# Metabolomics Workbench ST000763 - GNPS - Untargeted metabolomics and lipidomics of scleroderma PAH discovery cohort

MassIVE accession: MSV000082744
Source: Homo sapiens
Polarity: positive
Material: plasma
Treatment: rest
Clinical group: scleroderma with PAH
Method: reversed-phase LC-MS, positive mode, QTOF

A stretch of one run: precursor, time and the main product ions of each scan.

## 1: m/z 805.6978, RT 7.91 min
805.6954 100 | 801.6812 1
787.6829 2 | 762.5499 1
747.5865 1 | 415.2711 2
414.2695 3 | 413.2680 2
187.0787 1 | 186.0766 5
185.0764 5 | 184.0731 11

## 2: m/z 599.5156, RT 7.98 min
599.5124 100 | 582.5526 5
582.4557 1 | 581.5925 1
581.5711 1 | 564.5061 3
433.3231 1 | 413.2735 1
273.1719 1 | 231.0989 2
209.1580 1 | 137.1290 1
88.1121 2 | 59.0627 13

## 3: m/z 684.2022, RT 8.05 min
684.2034 100 | 489.0504 1
475.0023 1 | 429.0893 24
400.9861 2 | 355.0701 9
341.0176 13 | 295.1044 2
281.0491 3 | 267.0013 2
221.0850 4 | 207.0305 3
147.0677 1 | 73.0488 1

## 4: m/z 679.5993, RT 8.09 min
679.5898 100 | 662.6507 7
620.6069 12 | 603.6014 11
603.5816 6 | 602.5900 10
602.5732 4 | 581.5538 4
581.5352 8 | 379.2917 6
369.3529 4 | 311.2237 6
309.2051 4 | 59.0632 46

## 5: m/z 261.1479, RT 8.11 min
220.0871 12 | 202.1181 6
201.0639 50 | 201.0260 6
177.1261 5 | 160.0335 22
159.0309 10 | 159.0024 15
141.0044 33 | 140.9905 9
140.0060 14 | 99.9825 35
98.9772 100 | 59.0652 12

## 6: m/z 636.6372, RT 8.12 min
636.6318 26 | 619.5960 10
619.4894 3 | 618.6213 100
600.6135 5 | 282.2814 4
282.2660 2 | 264.2689 26

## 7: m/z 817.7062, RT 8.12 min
817.7028 100 | 815.0906 2
799.6913 4 | 186.0774 5
185.0763 12 | 184.0730 28
124.9999 1

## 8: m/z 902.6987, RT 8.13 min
902.6944 100 | 844.6732 2
843.6099 5 | 815.6984 47
184.0735 10

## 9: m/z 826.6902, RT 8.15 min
816.7017 7 | 815.6973 100
778.6052 23 | 654.6179 11
184.0730 21

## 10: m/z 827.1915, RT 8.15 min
827.1856 30 | 817.7177 2
817.6895 4 | 816.7014 98
815.6991 100 | 797.6628 3
779.6076 20 | 778.6028 20
655.6180 9 | 654.6124 11
185.0770 2 | 184.0729 35

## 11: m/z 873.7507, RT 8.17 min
873.7481 24 | 815.6974 100
184.0733 14

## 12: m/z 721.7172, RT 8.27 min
721.7156 100 | 634.6129 7
622.6095 4 | 616.6041 14
598.5867 4 | 580.5336 10
370.3731 2 | 370.3561 5
370.3398 3 | 369.3548 7
317.2058 3 | 262.2550 3
88.1136 18 | 59.0648 2

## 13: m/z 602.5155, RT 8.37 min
602.5159 100 | 600.6033 3
585.5544 3 | 370.3582 2
212.1206 1 | 88.1140 39

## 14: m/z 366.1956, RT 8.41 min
349.2886 10 | 331.2519 6
324.1872 3 | 307.1889 5
283.2108 5 | 282.1836 6
279.0931 100 | 223.1061 4
201.0468 17 | 139.0108 3
88.1131 58 | 84.0847 2

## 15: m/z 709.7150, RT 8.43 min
709.7175 100 | 622.6125 8
604.6005 22 | 586.5947 2
264.2692 4 | 88.1136 37

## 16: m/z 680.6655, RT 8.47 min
680.6658 100 | 678.4967 1
663.5833 1 | 663.5587 1
663.4521 12 | 662.5875 1
645.5696 1 | 607.3877 3
604.6071 3 | 551.3260 3
495.2848 1 | 495.2643 2
369.3536 2 | 59.0633 11

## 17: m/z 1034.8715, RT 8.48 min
1034.8647 68 | 1017.8092 2
1017.7639 2 | 644.5912 100
413.2658 11

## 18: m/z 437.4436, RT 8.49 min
437.4458 83 | 392.3006 14
392.2809 15 | 391.2890 10
377.1710 6 | 354.1641 5
350.3376 19 | 350.2320 3
350.1686 6 | 280.1610 6
150.0246 8 | 149.0236 20
102.1293 2 | 88.1133 100

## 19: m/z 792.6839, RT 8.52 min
792.6839 100 | 775.6173 1
641.5482 2 | 607.5654 3
603.5525 2 | 603.5280 2
577.5156 1 | 519.4006 4
493.3849 4 | 491.3733 3
387.2903 1 | 308.2903 1
184.0723 2 | 88.1126 15

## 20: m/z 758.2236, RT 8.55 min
758.2193 100 | 741.1875 1
503.1075 11 | 429.0887 8
415.0366 5 | 355.0700 5
341.0168 6 | 326.9629 1
295.1028 1 | 281.0504 14
221.0843 3 | 207.0314 1
184.0733 3 | 147.0651 1

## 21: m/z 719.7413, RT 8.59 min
719.7373 100 | 702.5607 8
632.6540 10 | 632.6356 15
618.6199 6 | 614.6367 6
589.4738 6 | 370.3540 10
369.3388 3 | 340.2957 4
339.2986 4 | 334.2039 5
88.1140 27 | 59.0648 3

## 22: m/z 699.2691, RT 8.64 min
664.5718 16 | 646.5668 5
601.5177 24 | 579.5372 16
492.4707 4 | 371.3568 3
370.3542 100 | 369.3511 78
369.1259 4 | 368.3388 4
295.2263 4 | 295.1011 4
222.0828 3 | 221.0843 7

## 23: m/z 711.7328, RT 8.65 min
711.7275 100 | 666.6586 4
648.6373 3 | 638.6343 2
624.6315 10 | 620.6199 10
618.6152 2 | 602.6245 2
369.3625 3 | 343.2440 6
327.2290 1 | 264.2650 2
88.1134 23 | 74.0974 2

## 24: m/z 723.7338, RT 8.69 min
723.7328 100 | 706.5876 1
688.5717 2 | 636.6289 8
624.6292 2 | 618.6154 19
600.6102 1 | 370.3547 20
369.3505 15 | 301.2185 1
282.2792 1 | 264.2684 2
250.2537 1 | 88.1135 33

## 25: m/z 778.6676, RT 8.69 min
778.6595 100 | 761.6367 7
760.7497 3 | 760.6473 2
743.6189 55 | 725.6077 6
710.3843 1 | 710.3560 2
489.3252 2 | 473.3262 13
461.2918 5 | 237.0427 2
221.0472 8 | 100.1143 2

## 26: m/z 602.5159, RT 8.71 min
602.5197 100 | 585.4259 3
584.5537 1 | 212.1385 1
211.1078 2 | 88.1138 36
59.0665 1

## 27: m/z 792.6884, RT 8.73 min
792.6789 100 | 607.5608 2
510.3475 1 | 490.3085 1
389.3024 1 | 387.2912 1
364.1393 1 | 310.3054 1
308.2960 2 | 306.2761 1
184.0737 1 | 88.1135 16

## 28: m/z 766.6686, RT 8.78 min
766.6700 100 | 684.6254 1
581.5386 1 | 361.2729 1
310.3110 1 | 308.2947 2
102.1278 1 | 88.1130 16

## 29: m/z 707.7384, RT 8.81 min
707.7349 100 | 690.7169 14
672.5766 2 | 667.2349 2
648.5434 2 | 644.6324 3
639.6450 3 | 632.6293 3
621.6384 3 | 620.6407 8
608.6321 9 | 266.2865 4
88.1138 29 | 59.0622 3

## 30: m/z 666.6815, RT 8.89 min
666.6808 100 | 649.6767 2
649.5757 3 | 649.5402 2
648.6664 12 | 648.6392 15
631.6486 3 | 631.5651 5
393.3400 2 | 369.3538 28
313.2725 2 | 265.2640 3
88.1156 3 | 59.0625 7

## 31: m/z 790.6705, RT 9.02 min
790.6615 100 | 772.5447 2
756.5554 2 | 755.7131 2
730.5884 1 | 730.4559 1
697.3058 1 | 674.6355 6
673.6826 1 | 649.6618 2
605.5500 13 | 445.3626 1
184.0735 5 | 88.1130 8

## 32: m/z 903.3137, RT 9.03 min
903.3045 100 | 868.7184 16
868.6876 13 | 867.7126 13
843.5820 22 | 841.5991 11
675.6391 24 | 673.6441 9
630.4844 34 | 629.4617 21
606.4674 33 | 576.5021 9
575.5136 22 | 88.1137 47

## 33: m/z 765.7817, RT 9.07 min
765.7772 100 | 666.6779 4
664.6609 3 | 660.6556 1
648.6593 6 | 647.6448 3
646.6521 8 | 630.6515 1
628.6395 2 | 580.5358 9
446.3589 1 | 264.2681 2
102.1287 32 | 88.1140 5

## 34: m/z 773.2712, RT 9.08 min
773.2723 100 | 755.7117 43
754.7059 11 | 688.6490 14
370.1143 10 | 369.1266 8
296.1025 11 | 295.1007 11
281.0507 8 | 222.0888 9
221.0840 20 | 207.0323 7
184.0697 13 | 88.1133 11

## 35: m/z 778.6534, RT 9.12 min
778.6548 100 | 761.6348 11
743.6199 82 | 731.5884 2
725.6075 8 | 713.5675 3
491.3419 3 | 489.3271 2
473.3281 23 | 461.2933 5
237.0414 3 | 221.0474 13
209.0118 2 | 193.0157 2

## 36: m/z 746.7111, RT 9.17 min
746.7205 100 | 729.7487 1
729.6031 1 | 711.7392 1
711.6344 1 | 688.6672 1
686.6319 1 | 680.6210 2
595.5305 2 | 369.3511 1
184.0742 2 | 102.1287 12
89.1167 1 | 88.1137 9

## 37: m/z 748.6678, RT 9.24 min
731.7587 12 | 730.7094 38
713.6201 3 | 688.6520 3
686.6322 3 | 682.6198 6
680.6199 100 | 679.5943 4
492.4781 4 | 367.3470 3
264.2684 5 | 236.2374 4
89.1174 4 | 88.1125 23

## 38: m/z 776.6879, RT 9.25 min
759.7664 18 | 759.7405 13
758.6109 65 | 723.7531 12
716.6031 10 | 716.5706 17
716.4753 9 | 680.6137 15
675.6693 27 | 640.6298 100
460.3928 11 | 389.2664 11
360.3527 20 | 88.1139 25

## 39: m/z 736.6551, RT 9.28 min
719.5943 13 | 719.5650 15
701.5777 100 | 701.5477 17
683.5680 11 | 683.5422 11
660.6699 7 | 637.6711 12
575.4977 7 | 463.3835 11
431.2848 34 | 194.9989 6
179.0004 16 | 59.0614 12

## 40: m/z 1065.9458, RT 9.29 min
1065.9437 100 | 1048.8915 48
1048.8572 24 | 675.6860 14
675.6528 27 | 669.6207 19
668.5967 12 | 640.6306 58
640.6031 36 | 391.2820 81
391.2658 14 | 282.2847 48
184.0709 21 | 149.0226 13

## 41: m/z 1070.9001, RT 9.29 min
1012.8134 12 | 1012.7823 7
1010.7078 3 | 680.6209 100
663.4317 4 | 635.5261 10
436.3273 2 | 436.3125 2
413.2686 59

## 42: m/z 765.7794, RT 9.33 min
765.7797 100 | 689.5874 7
680.6198 42 | 678.6751 7
666.6725 2 | 664.5685 2
660.6616 10 | 580.5388 23
579.5348 2 | 414.2678 1
369.3490 2 | 103.1324 3
102.1285 16 | 88.1135 20

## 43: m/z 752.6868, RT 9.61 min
752.6849 100 | 735.4832 1
563.4991 1 | 535.4733 2
521.4545 2 | 509.4547 2
507.4398 3 | 495.4414 1
493.4273 3 | 481.4251 4
479.4116 2 | 453.3915 2
361.2704 1 | 88.1133 13

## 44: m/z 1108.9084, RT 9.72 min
1108.9152 100 | 1073.8596 3
1025.5702 2 | 1023.7338 3
995.5010 3 | 947.7199 6
947.6939 2 | 911.4846 3
902.5737 2 | 705.5320 37
636.3295 3 | 425.2853 3
369.3519 27 | 349.2647 2

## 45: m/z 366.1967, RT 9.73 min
366.1997 32 | 331.2526 2
324.2021 3 | 306.1555 4
279.0926 100 | 223.1050 3
201.0466 12 | 88.1133 72

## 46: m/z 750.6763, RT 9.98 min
750.6748 100 | 733.6815 6
733.5926 2 | 732.7537 3
715.7391 6 | 649.5657 2
561.5223 3 | 479.4496 5
453.4251 6 | 88.1129 58

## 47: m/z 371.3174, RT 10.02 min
310.3015 18 | 284.1550 18
268.2700 31 | 259.1993 59
250.9696 25 | 241.1855 27
147.0662 59 | 129.0536 100
111.0461 67 | 102.1266 49
101.0607 50 | 88.1137 100
84.0820 24 | 71.0887 24

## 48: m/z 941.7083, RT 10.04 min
938.8499 5 | 901.7262 10
875.7068 6 | 663.4278 4
661.4236 8 | 639.4949 3
630.5513 5 | 629.5455 3
626.5281 3 | 603.5284 3
89.1160 12 | 88.1137 100

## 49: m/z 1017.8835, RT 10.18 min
1000.7864 25 | 1000.6939 31
958.7139 52 | 957.7166 66
957.6725 96 | 932.8740 20
932.8243 12 | 878.7330 17
877.7205 31 | 573.4880 23
163.1194 12 | 102.1258 16
88.1134 100 | 88.0789 15

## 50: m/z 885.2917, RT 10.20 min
885.2895 100 | 868.7438 23
867.8310 27 | 866.8267 33
625.5222 6 | 613.8853 9
612.8885 17 | 612.5042 7
581.8297 12 | 580.8287 33
575.5073 8 | 564.5031 28
563.5052 35 | 264.2694 8

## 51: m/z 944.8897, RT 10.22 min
941.8281 3 | 878.7228 4
664.4401 3 | 662.4306 3
102.1292 10 | 89.1164 20
88.1136 100

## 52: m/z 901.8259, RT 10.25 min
884.7667 91 | 866.7536 10
628.5296 6 | 613.8901 7
606.5419 20 | 605.5399 25
604.5287 83 | 603.5240 91
602.5161 100 | 601.5098 83
600.5045 42 | 599.4980 11
597.8618 14 | 577.5081 7

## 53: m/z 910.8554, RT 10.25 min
893.7559 50 | 892.8441 61
637.5175 20 | 625.5179 11
623.5006 24 | 613.5161 24
612.6052 9 | 611.5018 29
601.5161 8 | 591.5313 18
589.5180 100 | 577.5187 39
339.2886 8 | 287.2372 8

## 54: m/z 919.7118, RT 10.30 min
919.7120 100 | 916.9016 1
901.8652 2 | 853.7233 2
604.5358 6 | 603.5295 3
89.1163 5 | 88.1134 44

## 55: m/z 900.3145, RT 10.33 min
883.7616 20 | 882.7585 19
627.5250 13 | 626.5214 30
625.5156 11 | 603.5306 7
601.5126 20 | 600.5065 27
599.4990 12 | 579.5245 37
578.5217 100 | 577.5176 45
288.2388 7 | 287.2372 8

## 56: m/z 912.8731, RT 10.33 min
895.7689 65 | 894.8578 28
632.6313 16 | 630.6184 7
627.5275 8 | 625.5159 11
617.5544 12 | 615.5321 100
613.5131 49 | 608.8525 9
603.5290 14 | 601.5169 25
599.5027 54 | 589.5176 18

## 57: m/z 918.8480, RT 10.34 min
918.8425 100 | 915.9098 1
614.8953 7 | 613.8910 17
612.8837 1 | 603.5339 3
88.1134 46

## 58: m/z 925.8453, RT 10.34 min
908.7761 85 | 652.5367 47
651.5328 17 | 628.5372 13
626.5212 86 | 625.5176 45
604.5364 100 | 603.5341 62
602.5214 26 | 601.5179 14
578.5211 40 | 577.5186 26
339.2890 15 | 287.2372 10

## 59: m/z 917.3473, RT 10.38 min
917.3420 98 | 914.4105 3
614.8951 18 | 613.8893 77
612.8828 100 | 611.8786 25

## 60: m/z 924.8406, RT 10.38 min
907.7739 42 | 651.5336 6
627.5343 33 | 625.5178 34
623.5027 35 | 603.5329 100
601.5184 6 | 577.5190 9
341.3055 8 | 339.2901 7
337.2742 6 | 287.2374 16
269.2272 10 | 203.1795 9

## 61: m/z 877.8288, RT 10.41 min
860.7682 29 | 606.5449 7
605.5436 8 | 604.5287 83
603.5237 91 | 602.5198 45
601.5148 7 | 580.5278 67
579.5250 81 | 578.5161 100
577.5099 91 | 576.5040 46
575.5040 11 | 548.4759 4

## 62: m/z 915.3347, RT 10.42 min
915.3305 100 | 614.8950 3
613.8912 18 | 612.8845 42
611.8785 59 | 610.8721 56
609.8675 8

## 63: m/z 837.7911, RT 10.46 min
592.5296 4 | 580.5372 3
578.5241 55 | 577.5171 23
566.5250 10 | 565.5152 6
564.5036 100 | 563.5052 34
552.5052 22 | 551.4987 8
550.4901 12 | 549.4975 3
538.4882 72 | 537.4854 36

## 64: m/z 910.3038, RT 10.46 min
910.2974 100 | 905.7543 25
831.5257 5 | 817.5242 5
628.5397 5 | 613.5253 4
611.8707 7 | 610.8681 7
609.8658 7 | 608.8575 8
607.8546 12 | 607.8270 5
606.8451 18 | 605.8427 19

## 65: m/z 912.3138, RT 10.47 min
912.3137 100 | 895.7742 15
894.8660 20 | 625.5161 12
615.5316 8 | 613.5187 15
611.8760 9 | 610.8705 11
609.8646 15 | 608.8572 16
607.8484 13 | 599.5060 8
591.5332 57 | 287.2376 5

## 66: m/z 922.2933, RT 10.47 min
922.2970 100 | 633.8524 1
623.4847 1 | 615.8802 1
601.5193 1 | 577.5322 1
577.5078 1 | 575.4973 1

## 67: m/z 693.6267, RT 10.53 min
693.6263 49 | 676.6023 4
372.3622 42 | 371.3590 100
370.3554 88 | 369.3514 27
162.1348 2 | 161.1323 2
147.1158 2

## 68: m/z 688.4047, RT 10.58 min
671.5614 4 | 369.3526 100
243.2160 4 | 215.1796 3
175.1484 4 | 161.1302 2
147.1180 2

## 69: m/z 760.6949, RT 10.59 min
760.6845 100 | 758.1624 3
743.7437 3 | 743.5389 9
186.0754 4 | 185.0768 7
184.0730 86 | 116.1450 7
88.1122 52 | 88.0752 4

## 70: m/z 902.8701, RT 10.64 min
899.9309 2 | 885.7899 17
867.7807 2 | 629.5502 7
605.5490 65 | 603.5330 100
601.5182 74 | 577.5193 5
575.5032 3 | 339.2895 3
265.2526 2 | 263.2368 3

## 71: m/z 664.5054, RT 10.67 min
647.5523 7 | 647.5306 2
647.4564 2 | 629.5337 16
608.4041 3 | 607.3996 3
577.4221 7 | 552.3300 4
496.2719 4 | 369.3513 100
367.3297 4 | 233.2241 2
161.1298 4 | 147.1146 3

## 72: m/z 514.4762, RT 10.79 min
514.4802 100 | 413.2655 9
402.0860 2 | 328.2176 1
171.1297 1 | 116.1554 1
116.1441 2 | 102.1311 4
88.1127 66

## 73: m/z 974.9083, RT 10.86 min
974.9012 100 | 956.9445 4
914.9681 4 | 873.7821 79
872.7933 3 | 872.7684 12
871.7709 6 | 602.5251 3
102.1288 2 | 88.1129 13

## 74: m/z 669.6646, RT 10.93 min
370.3556 100 | 369.3520 74
243.2107 2 | 161.1328 3
147.1171 3

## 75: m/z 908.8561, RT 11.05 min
908.8548 100 | 636.5867 1
635.5948 16 | 634.5910 1
634.5644 1 | 617.5141 1
613.5642 1 | 609.5635 3
608.5676 2 | 608.5447 1
607.5656 19 | 606.5550 1
605.5372 1 | 579.5326 21

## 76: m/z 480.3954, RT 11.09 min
480.3948 100 | 463.3785 2
90.1183 4 | 89.1160 32
88.1132 84

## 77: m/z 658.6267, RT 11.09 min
371.3587 75 | 370.3552 100
369.3524 37 | 161.1330 2

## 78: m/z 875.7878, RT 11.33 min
875.7892 100 | 858.9326 2
858.9037 2 | 858.7694 4
857.7103 2 | 799.6312 1
604.5366 1 | 602.5228 15
601.5201 6 | 578.5194 12
577.5171 7 | 576.5060 13
575.5042 8 | 369.3443 1

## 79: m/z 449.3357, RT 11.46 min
449.3418 100 | 102.1277 5
88.1129 1 | 59.0624 48

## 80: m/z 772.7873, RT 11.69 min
772.7895 100 | 755.7628 64
643.6360 2 | 571.6181 3
517.4979 2 | 492.5499 5
475.5237 34 | 298.2747 3
279.2320 3 | 139.1488 1
125.1331 2 | 111.1175 2
97.1031 2

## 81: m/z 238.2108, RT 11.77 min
238.2101 15 | 221.1510 7
196.1439 11 | 196.1072 6
155.0826 2 | 154.0958 5
137.0350 2 | 112.0514 2
88.1131 100 | 84.0826 6

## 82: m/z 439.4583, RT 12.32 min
439.4599 76 | 398.2920 3
379.2459 3 | 352.3567 14
352.2314 4 | 352.1943 7
338.2070 5 | 116.1441 2
102.1285 10 | 89.1161 3
88.1133 100

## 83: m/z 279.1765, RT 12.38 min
219.0898 14 | 219.0538 16
219.0185 3 | 205.0853 11
201.0457 34 | 173.0511 3
159.0325 53 | 158.9964 33
158.0121 4 | 149.0232 100
121.0284 4 | 98.9761 71
88.1131 38

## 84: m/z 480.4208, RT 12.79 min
90.1203 4 | 89.1164 38
88.1132 100

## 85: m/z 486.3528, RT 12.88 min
486.3533 100 | 425.9622 4
399.2636 3 | 399.2361 1
398.0737 1 | 102.1294 2
88.1131 41 | 59.0640 2

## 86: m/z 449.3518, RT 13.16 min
102.1280 6 | 59.0630 100

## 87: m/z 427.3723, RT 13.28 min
427.3773 100 | 410.4010 3
367.1937 6 | 340.2528 5
340.2249 6 | 324.3307 3
315.2538 8 | 297.2388 6
262.9828 3 | 185.1172 61
139.1111 8 | 121.0999 5
102.1285 15 | 88.1136 24

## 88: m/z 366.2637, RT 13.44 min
366.2627 23 | 349.2874 2
331.2534 4 | 279.0934 100
223.1086 3 | 201.0458 10
88.1130 71

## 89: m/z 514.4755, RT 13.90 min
514.4821 100 | 413.2667 47
301.1368 2 | 289.9763 2
240.9534 2 | 102.1284 3
88.1130 84

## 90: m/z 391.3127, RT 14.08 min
279.1594 9 | 261.1485 3
167.0338 14 | 149.0231 100
113.1329 3 | 71.0874 3
57.0727 2

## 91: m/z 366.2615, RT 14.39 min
366.2657 22 | 331.2544 4
324.1933 2 | 279.0932 100
201.0461 11 | 88.1129 69
